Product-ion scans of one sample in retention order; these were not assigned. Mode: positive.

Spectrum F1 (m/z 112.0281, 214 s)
79.0234 5
81.0100 5
85.0745 4
88.0215 20
91.0224 4
93.0206 35
97.0067 4
97.0281 13
98.9958 4
99.0198 20
100.0333 4
107.0244 10
110.0169 8
112.0280 100

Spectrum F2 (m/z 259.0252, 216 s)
111.0804 14
131.0039 98
136.0807 15
149.0091 44
167.0255 18
173.0613 13
184.9901 53
185.9899 13
186.9876 14
202.9990 29
221.9614 17
223.0504 100
252.9688 16
259.0287 37

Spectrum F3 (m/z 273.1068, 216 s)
111.0481 13
119.0355 23
119.0864 36
124.9896 12
126.0267 51
149.0092 15
162.0355 12
169.0549 18
178.0552 13
206.0716 82
207.0566 14
215.0765 21
254.0976 19
273.1062 100

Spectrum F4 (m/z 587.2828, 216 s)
173.0791 47
174.0841 3
183.1454 3
302.8997 3
315.0712 3
349.9393 3
358.9569 3
412.0330 3
437.1937 100
438.1940 20
491.5174 3
492.1539 3
493.0923 5
499.1646 11

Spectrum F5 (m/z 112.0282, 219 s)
79.0193 12
84.0153 8
88.0230 16
93.0197 7
97.0096 4
97.0274 7
99.0180 18
102.0347 4
102.9292 5
103.0232 4
106.0141 7
108.0264 4
110.0152 4
112.0285 100

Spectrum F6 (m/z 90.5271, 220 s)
75.0105 10
87.0031 6
87.9064 9
88.0240 100

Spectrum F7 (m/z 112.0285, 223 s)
79.0180 3
84.0155 5
88.0207 7
90.9403 3
93.0191 20
93.9729 1
97.0265 13
97.9956 5
99.0209 12
100.0337 4
107.0122 8
112.0281 100

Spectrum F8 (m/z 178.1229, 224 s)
91.0561 6
119.0495 8
120.0534 7
121.0344 7
130.9986 21
134.9573 7
149.0148 10
150.0135 8
151.0063 6
152.9717 6
155.0272 7
158.9557 4
167.0239 16
178.1250 100

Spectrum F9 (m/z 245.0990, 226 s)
81.0460 11
84.9573 9
123.0256 15
129.0427 10
149.0146 22
156.9787 10
160.8863 9
162.1015 15
165.0260 10
184.9870 19
198.9908 10
226.1773 9
238.0732 9
245.1021 100

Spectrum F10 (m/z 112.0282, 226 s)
79.0174 4
84.0155 7
88.0234 33
93.0205 27
97.0293 22
98.0193 4
99.0202 13
106.0150 10
108.0295 2
112.0281 100

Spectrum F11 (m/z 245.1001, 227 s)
115.0373 14
149.0099 16
167.0242 9
177.0210 10
185.0416 15
188.9970 12
198.9969 14
203.9981 13
209.7788 9
212.1569 17
214.9968 13
216.0191 15
216.9444 13
245.1010 100

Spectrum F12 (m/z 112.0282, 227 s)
79.0004 6
79.0187 6
84.0153 6
86.9756 8
88.0236 30
93.0198 32
97.0116 5
97.0299 42
99.0198 17
100.0381 5
106.0151 8
106.0351 6
108.0230 5
112.0284 100

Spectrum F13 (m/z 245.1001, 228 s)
95.0873 18
115.0384 15
121.0308 15
131.0006 14
166.9802 24
177.0103 15
198.9958 18
199.0913 17
202.9971 16
205.0163 20
213.9629 19
227.0236 27
228.0772 17
245.1016 100

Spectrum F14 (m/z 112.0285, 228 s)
79.0065 7
88.0244 11
90.0143 6
91.9648 4
93.0201 58
94.0160 6
97.0281 45
99.0206 39
100.0298 17
104.0348 7
106.0314 11
107.0207 7
112.0276 100

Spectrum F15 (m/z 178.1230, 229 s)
119.0038 9
119.0481 43
128.9472 11
131.0026 12
133.0326 10
135.9660 10
143.0837 14
148.9735 5
149.0111 33
149.0889 13
167.0191 13
178.1240 100

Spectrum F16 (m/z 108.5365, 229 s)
84.0154 39
86.0065 100
87.0035 44
93.0181 38
96.0223 57
97.0006 34
105.0270 46
107.0091 15

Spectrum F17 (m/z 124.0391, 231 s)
79.0244 27
88.0198 35
89.0218 27
100.0344 18
107.0377 34
109.0293 24
112.0286 24
113.9629 16
122.0269 18
124.0416 100

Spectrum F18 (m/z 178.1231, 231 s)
94.9406 12
100.9996 13
119.0472 8
126.0297 10
131.0025 12
149.0127 17
167.0236 33
178.1242 100

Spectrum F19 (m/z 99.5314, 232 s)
79.0205 17
81.8667 8
82.0648 9
87.0045 54
88.0229 39
90.9477 9
95.0101 16
96.0090 100
97.0263 16

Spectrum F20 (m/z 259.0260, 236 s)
131.0013 46
138.0392 16
145.9650 13
149.0128 48
159.0030 10
168.9751 20
184.9890 44
185.1179 10
186.9861 22
193.9996 10
202.9987 29
217.0118 9
223.0493 100
259.0228 76

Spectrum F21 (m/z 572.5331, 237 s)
149.0117 16
173.0805 14
177.1155 17
319.1826 13
323.2287 13
324.8703 16
380.9499 13
396.0010 13
426.0745 12
458.4132 14
526.5079 100
532.0212 12
532.3711 13
568.0016 12

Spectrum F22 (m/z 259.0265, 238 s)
131.0014 30
166.9778 21
167.0230 25
168.0224 12
177.0331 14
184.9880 61
186.9850 16
202.9995 79
214.1257 12
223.0464 100
224.0538 14
231.0641 13
240.2725 15
259.0245 92

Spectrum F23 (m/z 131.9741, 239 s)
74.9715 10
86.1015 17
87.0431 4
90.9449 7
92.0290 8
93.0218 14
97.9929 7
112.0285 100
113.9660 10
121.0367 36
129.0301 11
131.9755 14

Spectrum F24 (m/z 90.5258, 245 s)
79.0168 26
87.0071 11
88.0232 100

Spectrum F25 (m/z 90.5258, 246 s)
88.0225 100
88.5419 12

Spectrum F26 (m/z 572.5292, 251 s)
236.9616 12
305.0371 12
350.9800 11
373.1761 12
404.4963 12
442.1582 12
486.7935 12
510.6730 15
526.4389 23
526.5064 100
527.0046 23
527.5135 15
535.5077 19
556.1564 12

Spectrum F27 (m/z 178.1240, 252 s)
91.0535 7
101.0039 5
114.9654 11
117.9313 4
149.0141 18
150.0154 5
167.0267 44
178.1236 100

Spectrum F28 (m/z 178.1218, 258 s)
119.0487 61
128.9509 24
130.9351 41
130.9974 36
140.0396 24
149.0131 100
150.0257 33
154.9338 32
155.0254 41
161.8920 20
167.0281 29

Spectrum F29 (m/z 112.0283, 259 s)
79.0147 3
88.0111 7
88.0229 15
90.0134 6
93.0184 23
97.0088 24
97.0268 14
98.0182 5
99.0189 6
100.0324 10
103.0156 8
106.0273 4
109.0421 9
112.0280 100

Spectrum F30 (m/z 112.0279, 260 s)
79.0178 4
84.0146 5
88.0229 17
89.0236 4
93.0201 26
97.0108 8
97.0279 20
98.0081 6
98.0199 4
99.0200 12
100.0252 10
107.0139 4
109.0237 7
112.0280 100

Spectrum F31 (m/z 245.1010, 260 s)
108.0484 9
115.0374 7
166.9693 8
167.0268 7
168.9102 7
169.0167 7
171.9062 9
183.1727 7
186.1508 7
191.0228 8
194.9974 6
209.0113 5
241.0050 6
245.1002 100

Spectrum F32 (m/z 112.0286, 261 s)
75.0424 4
84.0147 5
88.0028 5
88.0239 6
93.0056 5
93.0212 21
97.0279 26
98.0223 5
99.0130 5
100.0311 5
103.0203 6
106.0177 8
109.0361 7
112.0291 100

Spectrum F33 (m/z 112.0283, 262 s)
84.0167 13
88.0220 53
93.0198 21
97.0109 18
97.0261 16
98.0242 6
99.0211 11
100.0249 14
106.0151 4
106.0345 5
108.0103 7
109.0204 12
112.0281 100

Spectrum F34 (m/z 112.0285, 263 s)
79.0174 6
84.0157 24
88.0227 5
93.0216 39
97.0078 5
97.0280 7
99.0185 15
100.0311 15
101.0283 5
106.0263 5
107.0119 5
107.0228 6
110.0166 6
112.0286 100

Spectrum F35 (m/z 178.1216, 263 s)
74.9314 12
82.9776 5
97.9914 7
119.0481 14
130.9997 17
137.0732 7
149.0095 14
155.0287 5
166.9771 10
167.0227 24
175.9343 9
178.1249 100

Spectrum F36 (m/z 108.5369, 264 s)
77.9988 19
86.0057 52
87.0045 20
93.0226 25
94.0228 25
95.0103 36
95.0295 31
96.0090 100
98.0129 58
104.0199 23
105.0295 32

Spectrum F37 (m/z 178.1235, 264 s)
84.9590 7
96.0795 6
101.0128 6
119.0510 14
131.0028 8
149.0097 18
158.9539 4
159.0079 6
161.1099 3
165.9658 7
167.0226 8
168.0598 5
169.0153 4
178.1235 100

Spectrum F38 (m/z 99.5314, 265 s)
76.9957 22
79.0178 25
87.0049 96
89.0042 23
90.0031 34
96.0097 100
97.0310 52

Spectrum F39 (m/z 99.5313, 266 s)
87.0041 100
88.0032 14
88.0230 76
96.0113 62
97.0273 81
98.0187 33

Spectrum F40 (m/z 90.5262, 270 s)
78.9370 6
79.0182 26
87.0021 11
88.0234 100

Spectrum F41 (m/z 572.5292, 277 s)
169.0950 7
186.9653 8
354.9625 7
443.4652 7
445.7923 7
461.2480 10
508.9893 7
525.3329 9
526.4528 11
526.5073 100
527.0083 15
535.5241 14
539.4995 9
540.5009 7

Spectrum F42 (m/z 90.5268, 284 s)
79.0077 10
85.5210 9
87.0040 12
88.0233 100
88.5213 6
90.5246 8

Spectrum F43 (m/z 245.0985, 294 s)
124.0863 9
158.0189 4
172.9554 6
184.9768 10
191.0238 6
195.0032 7
202.9991 12
203.0292 7
211.0602 8
211.0834 6
217.1709 10
236.1014 12
245.1014 100

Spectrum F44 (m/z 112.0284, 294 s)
75.0123 8
81.0115 7
84.0153 14
88.0220 21
93.0192 27
97.0141 8
97.0282 11
98.0185 18
99.0184 12
100.0104 12
106.0109 8
109.0201 7
110.0162 8
112.0290 100

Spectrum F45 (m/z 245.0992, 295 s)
80.9501 10
115.0337 7
149.0082 26
163.9824 13
167.0217 10
169.0184 14
184.9912 15
186.9345 13
198.9957 15
199.9977 14
210.0206 11
227.0313 14
245.0994 100

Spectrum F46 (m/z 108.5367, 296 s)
87.0045 75
94.9893 39
95.0453 15
96.0112 100
105.0221 32

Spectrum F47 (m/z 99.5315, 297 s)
87.0054 33
88.0231 17
90.9466 24
95.9951 21
96.0091 100

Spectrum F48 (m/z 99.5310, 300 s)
81.0420 21
87.0039 100
93.9198 13
96.0091 62
97.0162 48
97.1337 42

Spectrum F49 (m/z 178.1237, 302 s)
76.0290 8
114.9687 14
119.0271 8
119.0495 11
131.0015 33
137.0094 11
146.9689 7
148.9901 11
149.0131 8
151.0273 7
158.9610 9
167.0184 17
168.0179 9
178.1239 100

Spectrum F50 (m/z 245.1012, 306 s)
112.9800 40
149.0080 46
149.9867 26
151.0151 49
153.1331 29
178.9882 29
180.9844 49
184.9953 39
198.9859 27
200.0985 36
202.9977 100
203.9401 33
217.1264 30
242.9302 33

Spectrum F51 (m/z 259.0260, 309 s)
131.0032 25
149.0106 18
166.9819 22
167.0188 54
184.9873 56
185.9932 15
186.9868 48
191.9075 18
203.0047 56
223.0190 17
223.0502 100
235.9998 18
237.1192 19
259.0235 41

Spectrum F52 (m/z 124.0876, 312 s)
82.0903 13
88.0210 11
94.1196 7
113.0363 8
113.9627 6
121.0249 13
124.0867 100

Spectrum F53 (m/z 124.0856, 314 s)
75.0084 15
90.0222 12
91.0286 15
100.0314 33
108.0523 12
109.0359 17
113.9511 12
113.9673 9
124.0853 100

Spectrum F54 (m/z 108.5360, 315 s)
86.9989 12
95.0136 31
96.0102 100
97.9514 24
98.0140 30
104.0355 31
107.0201 55

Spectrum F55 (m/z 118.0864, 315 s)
89.0707 4
118.0866 100

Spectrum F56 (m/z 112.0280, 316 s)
82.9806 4
84.0149 18
88.0230 23
93.0211 32
97.0122 6
97.0294 18
97.0855 5
99.0232 10
100.0133 8
106.0158 6
109.0207 6
109.0353 8
112.0284 100

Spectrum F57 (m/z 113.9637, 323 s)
108.9568 51
113.9650 100

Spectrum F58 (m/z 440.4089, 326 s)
143.1045 7
184.1746 7
185.1747 6
210.9201 7
221.9476 6
226.9336 7
230.7800 8
246.0237 8
267.9277 6
284.2663 21
340.3269 35
341.3437 9
416.2292 8
440.4150 100

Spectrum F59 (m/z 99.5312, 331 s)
77.9973 88
86.9964 36
87.0653 91
88.0212 73
90.9483 82
96.0100 85
97.0139 100

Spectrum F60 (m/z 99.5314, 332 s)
79.0182 27
87.0046 50
88.0231 29
90.9467 21
96.0103 100
97.0038 22
97.0282 24
98.0060 22

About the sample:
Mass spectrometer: maXis
Run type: blank
Dataset: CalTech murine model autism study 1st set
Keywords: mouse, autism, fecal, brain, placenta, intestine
